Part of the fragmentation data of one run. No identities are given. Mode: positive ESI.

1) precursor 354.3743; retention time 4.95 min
• 59.050[1]
• 87.044[1]
• 121.026[1]
• 122.034[1]
• 143.154[1]
• 149.023[8]
• 150.025[15]
• 151.028[17]
• 175.129[1]
• 206.085[1]
• 207.091[2]
• 281.163[3]
• 284.296[9]
• 309.226[1]
• 337.221[3]
• 337.313[1]
• 354.373[100]

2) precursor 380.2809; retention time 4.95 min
• 102.128[27]
• 149.025[2]
• 151.029[2]
• 195.129[1]
• 281.159[2]
• 284.296[11]
• 353.247[1]
• 354.244[1]
• 354.297[1]
• 354.374[100]
• 363.310[1]
• 371.195[2]
• 371.212[1]
• 371.317[2]

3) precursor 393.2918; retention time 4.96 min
• 57.071[1]
• 71.087[2]
• 72.090[1]
• 149.022[45]
• 150.026[51]
• 151.028[27]
• 167.033[4]
• 168.036[7]
• 169.039[5]
• 280.161[3]
• 281.165[4]
• 284.294[8]
• 337.226[2]
• 354.263[1]
• 354.373[100]
• 371.194[1]
• 371.312[2]
• 380.243[1]
• 380.273[4]
• 380.347[1]
• 393.294[22]

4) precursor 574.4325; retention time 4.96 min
• 88.112[2]
• 149.022[100]
• 150.026[32]
• 151.028[21]
• 167.034[4]
• 168.037[5]
• 169.041[4]
• 205.086[39]
• 279.159[86]
• 280.163[3]
• 281.165[5]
• 284.296[6]
• 354.372[75]
• 380.273[3]
• 393.212[3]
• 393.293[43]
• 393.367[3]
• 393.394[2]
• 411.310[2]
• 455.334[2]
• 539.439[2]
• 574.435[38]

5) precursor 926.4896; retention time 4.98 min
• 207.997[5]
• 574.441[1]
• 697.522[4]
• 719.499[13]
• 770.517[2]
• 788.526[2]
• 797.386[1]
• 805.548[3]
• 817.479[4]
• 839.457[5]
• 887.569[1]
• 904.512[100]
• 904.697[2]
• 926.494[35]

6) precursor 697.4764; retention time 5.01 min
• 59.063[6]
• 146.981[5]
• 149.022[7]
• 293.175[6]
• 301.143[19]
• 363.176[8]
• 413.268[100]
• 419.229[6]
• 425.328[7]
• 433.331[85]
• 433.410[4]
• 475.296[10]
• 514.461[47]
• 582.546[4]
• 607.274[6]
• 607.355[16]
• 607.407[76]
• 607.463[11]
• 607.499[8]
• 637.300[6]
• 638.453[71]
• 655.309[4]

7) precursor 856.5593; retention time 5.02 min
• 301.141[1]
• 363.174[2]
• 413.264[8]
• 419.241[1]
• 433.332[8]
• 475.294[2]
• 514.459[13]
• 607.333[1]
• 607.408[10]
• 607.470[1]
• 637.321[1]
• 638.459[22]
• 671.503[14]
• 697.334[1]
• 697.390[2]
• 697.526[100]
• 697.609[1]

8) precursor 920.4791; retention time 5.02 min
• 219.171[3]
• 385.272[4]
• 413.263[5]
• 413.286[3]
• 433.329[6]
• 433.363[3]
• 503.184[3]
• 505.200[23]
• 514.463[13]
• 552.349[3]
• 607.401[10]
• 638.452[20]
• 671.501[52]
• 697.425[3]
• 697.457[4]
• 697.524[100]
• 771.505[5]
• 799.506[4]
• 833.419[3]
• 833.454[6]
• 856.536[99]
• 920.477[47]

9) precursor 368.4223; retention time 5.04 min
• 60.090[1]
• 88.111[2]
• 89.115[3]
• 101.060[2]
• 149.023[100]
• 191.068[2]
• 205.083[3]
• 219.046[1]
• 267.133[1]
• 279.077[1]
• 279.154[1]
• 337.215[12]
• 337.318[2]
• 351.239[5]
• 368.426[22]

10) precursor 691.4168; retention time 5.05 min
• 125.001[1]
• 149.024[4]
• 184.072[70]
• 279.162[2]
• 301.141[10]
• 391.286[11]
• 413.265[29]
• 414.273[2]
• 455.313[10]
• 675.428[15]
• 675.545[100]
• 691.418[9]

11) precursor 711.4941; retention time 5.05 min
• 59.063[11]
• 149.023[1]
• 184.073[18]
• 279.161[1]
• 301.140[12]
• 391.280[5]
• 413.266[31]
• 414.265[1]
• 455.313[4]
• 455.336[1]
• 675.423[9]
• 675.487[1]
• 675.540[69]
• 691.374[3]
• 691.415[6]
• 691.454[4]
• 691.514[2]
• 711.500[100]

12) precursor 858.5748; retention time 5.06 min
• 59.063[6]
• 184.073[1]
• 219.175[2]
• 413.263[1]
• 470.228[2]
• 526.288[1]
• 576.267[3]
• 632.330[7]
• 673.521[29]
• 675.546[4]
• 688.396[20]
• 711.500[10]
• 722.416[1]
• 722.443[1]
• 722.531[18]
• 744.464[6]
• 800.523[3]
• 817.548[27]
• 822.502[45]
• 822.621[1]
• 822.661[1]
• 858.567[100]

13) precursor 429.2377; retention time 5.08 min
• 59.064[29]
• 127.104[7]
• 133.062[19]
• 149.022[95]
• 165.088[17]
• 165.098[6]
• 184.084[6]
• 199.136[9]
• 205.088[30]
• 219.057[22]
• 253.164[10]
• 279.095[42]
• 284.297[19]
• 313.136[31]
• 313.161[27]
• 313.254[8]
• 313.326[13]
• 366.224[6]
• 366.261[100]
• 366.296[12]
• 366.364[33]
• 366.389[48]

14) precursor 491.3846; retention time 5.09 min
• 59.063[68]
• 149.020[3]
• 165.093[3]
• 279.089[7]
• 313.323[5]
• 336.183[3]
• 357.291[3]
• 362.195[3]
• 366.167[4]
• 366.262[16]
• 366.378[14]
• 383.325[3]
• 418.150[6]
• 429.230[7]
• 429.280[4]
• 449.169[3]
• 449.335[100]
• 449.385[7]
• 449.430[7]
• 478.378[22]
• 478.404[39]
• 478.460[3]

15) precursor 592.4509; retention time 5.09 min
• 149.027[1]
• 276.154[1]
• 313.153[1]
• 313.340[1]
• 357.298[1]
• 366.265[2]
• 366.376[2]
• 418.165[1]
• 418.301[1]
• 429.201[1]
• 429.227[1]
• 429.376[1]
• 449.337[14]
• 474.307[1]
• 478.330[1]
• 478.389[11]
• 491.308[1]
• 491.388[6]
• 534.341[1]
• 534.367[1]
• 590.597[1]
• 592.451[100]

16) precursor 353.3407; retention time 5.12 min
• 59.062[3]
• 69.071[6]
• 74.098[4]
• 75.101[2]
• 86.104[2]
• 122.030[2]
• 123.041[1]
• 135.116[1]
• 149.023[56]
• 150.027[87]
• 151.030[100]
• 192.077[2]
• 205.085[2]
• 206.092[4]
• 207.090[8]
• 207.104[2]
• 221.064[2]
• 239.104[2]
• 239.155[2]
• 281.102[2]
• 281.167[8]
• 281.235[1]

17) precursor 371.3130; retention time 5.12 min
• 59.062[47]
• 69.069[2]
• 71.090[2]
• 123.081[2]
• 129.057[3]
• 149.024[51]
• 150.028[68]
• 151.027[94]
• 205.085[9]
• 206.086[6]
• 206.094[2]
• 207.094[19]
• 209.088[2]
• 241.175[5]
• 281.122[3]
• 281.151[2]
• 281.161[8]
• 281.176[4]
• 281.193[5]
• 353.202[16]
• 353.244[2]
• 353.358[100]

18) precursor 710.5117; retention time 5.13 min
• 184.073[44]
• 301.142[5]
• 353.360[1]
• 510.187[2]
• 605.425[2]
• 622.315[6]
• 678.507[100]
• 710.516[12]

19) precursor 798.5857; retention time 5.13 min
• 149.023[7]
• 167.033[3]
• 184.073[16]
• 279.160[2]
• 301.141[3]
• 391.284[29]
• 510.185[1]
• 622.318[6]
• 622.463[2]
• 678.505[100]
• 710.427[8]
• 710.515[18]

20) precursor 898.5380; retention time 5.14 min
• 146.980[1]
• 149.023[5]
• 167.034[3]
• 184.074[4]
• 279.159[3]
• 301.137[1]
• 391.285[38]
• 510.186[1]
• 579.463[1]
• 622.321[4]
• 678.508[66]
• 710.418[6]
• 710.509[16]
• 710.594[2]
• 715.469[10]
• 739.512[1]
• 798.455[1]
• 798.492[1]
• 798.566[23]
• 798.671[2]
• 839.466[9]
• 898.537[100]

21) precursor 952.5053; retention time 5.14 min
• 184.072[1]
• 391.284[10]
• 622.313[1]
• 678.508[24]
• 710.419[1]
• 710.514[5]
• 715.467[11]
• 798.571[8]
• 798.619[2]
• 839.466[10]
• 865.476[16]
• 898.536[83]
• 898.697[1]
• 898.779[1]
• 952.508[100]

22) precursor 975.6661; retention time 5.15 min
• 59.063[2]
• 391.285[3]
• 678.507[9]
• 710.429[1]
• 715.466[5]
• 798.495[1]
• 798.573[4]
• 839.464[5]
• 865.481[22]
• 898.531[40]
• 952.506[100]
• 952.668[1]
• 975.669[80]

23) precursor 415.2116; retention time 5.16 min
• 57.073[4]
• 59.063[12]
• 119.085[79]
• 135.077[6]
• 135.085[4]
• 175.129[4]
• 175.139[9]
• 203.127[9]
• 233.176[4]
• 309.235[12]
• 336.326[10]
• 337.222[98]
• 354.171[4]
• 354.197[9]
• 354.229[18]
• 354.254[44]
• 354.279[12]
• 354.300[7]
• 354.330[10]
• 354.364[100]
• 366.368[4]
• 398.358[7]

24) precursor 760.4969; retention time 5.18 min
• 59.062[1]
• 184.073[26]
• 185.076[1]
• 219.173[7]
• 496.282[2]
• 497.283[1]
• 575.514[1]
• 619.468[6]
• 701.558[100]
• 702.444[7]
• 702.567[26]
• 719.467[17]
• 719.568[2]
• 719.600[2]
• 760.501[17]

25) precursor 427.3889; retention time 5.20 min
• 59.062[18]
• 59.070[4]
• 62.982[12]
• 69.074[5]
• 88.112[4]
• 101.060[5]
• 107.087[3]
• 121.098[7]
• 134.106[4]
• 139.109[41]
• 149.012[16]
• 149.110[13]
• 157.124[2]
• 185.114[18]
• 203.129[100]
• 315.246[5]
• 315.260[6]
• 324.343[6]
• 385.159[6]
• 410.274[20]
• 410.416[10]

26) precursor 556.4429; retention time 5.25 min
• 131.050[2]
• 131.085[9]
• 133.085[2]
• 144.056[3]
• 145.067[3]
• 147.085[2]
• 159.020[13]
• 159.079[54]
• 165.090[18]
• 193.085[2]
• 211.099[8]
• 215.082[12]
• 253.121[6]
• 271.147[2]
• 371.224[3]
• 463.382[22]
• 498.322[3]
• 498.361[3]
• 498.434[5]
• 523.263[100]
• 523.336[3]
• 523.401[2]

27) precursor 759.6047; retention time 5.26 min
• 184.073[8]
• 313.273[1]
• 523.263[4]
• 599.500[22]
• 700.440[2]
• 701.557[7]
• 718.517[6]
• 736.528[100]
• 759.602[1]

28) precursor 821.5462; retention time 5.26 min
• 184.074[6]
• 219.173[5]
• 220.176[2]
• 523.260[2]
• 599.505[14]
• 699.432[1]
• 700.445[7]
• 701.561[15]
• 718.522[5]
• 736.525[100]
• 759.517[33]
• 759.600[5]
• 786.508[2]
• 821.549[18]

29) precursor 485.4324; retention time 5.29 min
• 59.063[50]
• 159.119[4]
• 163.075[3]
• 179.103[12]
• 179.110[6]
• 179.116[7]
• 217.037[1]
• 235.169[100]
• 271.298[8]
• 277.127[4]
• 277.162[4]
• 277.178[4]
• 277.212[49]
• 485.431[28]

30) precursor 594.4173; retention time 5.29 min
• 119.087[58]
• 133.062[13]
• 135.079[12]
• 177.091[30]
• 179.106[25]
• 235.169[100]
• 252.121[14]
• 277.217[37]
• 309.236[16]
• 427.309[13]
• 443.311[55]
• 443.343[12]
• 485.260[19]
• 485.359[21]
• 485.400[22]
• 485.429[39]
• 522.399[17]
• 539.403[15]
• 539.451[41]
• 539.479[16]
• 577.396[28]
• 594.411[29]

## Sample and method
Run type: pooled QC
Method: QTOF positive mode
Study: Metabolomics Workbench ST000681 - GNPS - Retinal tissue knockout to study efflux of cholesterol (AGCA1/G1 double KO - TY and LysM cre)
